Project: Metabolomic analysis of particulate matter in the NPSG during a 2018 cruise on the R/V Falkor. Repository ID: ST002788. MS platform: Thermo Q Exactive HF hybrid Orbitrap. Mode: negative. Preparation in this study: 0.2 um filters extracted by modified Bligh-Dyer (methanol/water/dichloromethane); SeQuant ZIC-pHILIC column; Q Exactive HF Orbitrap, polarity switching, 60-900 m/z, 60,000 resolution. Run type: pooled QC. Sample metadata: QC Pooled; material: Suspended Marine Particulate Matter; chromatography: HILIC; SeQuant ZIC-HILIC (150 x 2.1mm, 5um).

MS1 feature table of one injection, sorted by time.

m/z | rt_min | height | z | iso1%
177.040 | 9.58 | 9.0e4 | - | -
159.066 | 9.60 | 4.0e5 | - | -
130.040 | 9.60 | 2.8e5 | - | -
231.088 | 9.60 | 2.4e5 | - | -
133.051 | 9.60 | 2.1e5 | - | -
93.008 | 9.60 | 2.0e5 | - | -
187.097 | 9.60 | 1.5e5 | - | -
96.911 | 9.60 | 1.2e5 | - | -
144.056 | 9.60 | 1.2e5 | - | -
162.067 | 9.60 | 1.1e5 | - | -
307.140 | 9.60 | 9.0e4 | - | -
92.024 | 9.61 | 3.1e5 | - | -
174.941 | 9.61 | 1.3e5 | - | -
149.046 | 9.61 | 1.1e5 | - | -
96.008 | 9.61 | 1.0e5 | - | -
275.114 | 9.61 | 8.5e4 | - | -
201.077 | 9.63 | 1.9e5 | - | -
94.913 | 9.63 | 1.8e5 | - | -
138.066 | 9.63 | 1.5e5 | - | -
111.055 | 9.63 | 1.0e5 | - | -
124.998 | 9.63 | 7.1e4 | - | -
348.870 | 9.64 | 3.9e5 | - | -
94.963 | 9.64 | 1.2e5 | - | -
217.072 | 9.64 | 1.0e5 | - | -
193.973 | 9.64 | 8.3e4 | - | -
233.103 | 9.66 | 2.0e5 | - | -
147.067 | 9.66 | 1.7e5 | - | -
146.072 | 9.66 | 9.2e4 | - | -
123.901 | 9.67 | 6.1e5 | - | -
61.009 | 9.67 | 1.5e5 | - | -
157.997 | 9.67 | 1.2e5 | - | -
315.146 | 9.67 | 8.5e4 | - | -
190.974 | 9.69 | 5.9e5 | - | -
143.071 | 9.69 | 3.7e5 | - | -
128.032 | 9.69 | 2.4e5 | - | -
172.976 | 9.69 | 2.2e5 | - | -
72.008 | 9.69 | 9.5e4 | - | -
142.962 | 9.69 | 9.0e4 | - | -
156.000 | 9.70 | 3.0e5 | - | -
155.071 | 9.70 | 1.6e5 | - | -
136.076 | 9.70 | 1.2e5 | - | -
184.007 | 9.70 | 9.5e4 | - | -
119.034 | 9.70 | 9.0e4 | - | -
115.003 | 9.72 | 4.9e5 | - | -
125.899 | 9.72 | 2.7e5 | - | -
271.119 | 9.72 | 1.1e5 | - | -
346.872 | 9.73 | 4.8e5 | - | -
105.959 | 9.73 | 3.1e5 | - | -
61.027 | 9.73 | 2.4e5 | - | -
227.443 | 9.73 | 1.6e5 | - | -
263.114 | 9.73 | 1.3e5 | - | -
135.944 | 9.73 | 1.2e5 | - | -
350.868 | 9.73 | 9.6e4 | - | -
60.870 | 9.75 | 5.3e5 | - | -
219.087 | 9.75 | 2.8e5 | - | -
71.013 | 9.75 | 2.0e5 | - | -
149.962 | 9.75 | 1.0e5 | - | -
152.971 | 9.75 | 9.2e4 | - | -
237.125 | 9.75 | 7.6e4 | - | -
317.161 | 9.75 | 7.5e4 | - | -
195.030 | 9.75 | 6.9e4 | - | -
75.008 | 9.76 | 2.3e5 | - | -
227.447 | 9.76 | 1.5e5 | - | -
259.119 | 9.78 | 2.2e5 | - | -
151.039 | 9.78 | 9.2e4 | - | -
160.051 | 9.78 | 8.6e4 | - | -
61.002 | 9.80 | 4.4e5 | - | -
127.075 | 9.80 | 7.5e4 | - | -
283.265 | 9.81 | 6.2e5 | - | -
60.967 | 9.81 | 5.3e5 | - | -
277.130 | 9.81 | 2.5e5 | - | -
157.086 | 9.81 | 1.5e5 | - | -
177.040 | 9.83 | 1.1e5 | - | -
247.082 | 9.83 | 1.0e5 | - | -
145.061 | 9.84 | 4.1e5 | - | -
61.027 | 9.84 | 2.2e5 | - | -
137.035 | 9.84 | 1.4e5 | - | -
199.098 | 9.84 | 7.0e4 | - | -
80.964 | 9.86 | 3.9e5 | - | -
335.172 | 9.86 | 9.8e4 | - | -
210.078 | 9.86 | 7.3e4 | - | -
103.998 | 9.86 | 6.5e4 | - | -
103.039 | 9.87 | 1.4e5 | - | -
149.994 | 9.87 | 1.4e5 | - | -
203.056 | 9.87 | 1.2e5 | - | -
65.013 | 9.89 | 4.4e5 | - | -
150.066 | 9.89 | 3.3e5 | - | -
60.957 | 9.89 | 2.0e5 | - | -
198.078 | 9.89 | 1.7e5 | - | -
237.125 | 9.89 | 1.3e5 | - | -
146.035 | 9.89 | 9.6e4 | - | -
121.051 | 9.90 | 3.6e5 | - | -
80.964 | 9.90 | 3.2e5 | - | -
60.870 | 9.92 | 4.9e5 | - | -
115.075 | 9.92 | 4.7e5 | - | -
203.092 | 9.92 | 2.1e5 | - | -
84.008 | 9.92 | 1.9e5 | - | -
138.066 | 9.92 | 1.7e5 | - | -
61.009 | 9.92 | 1.5e5 | - | -
113.060 | 9.92 | 1.4e5 | - | -
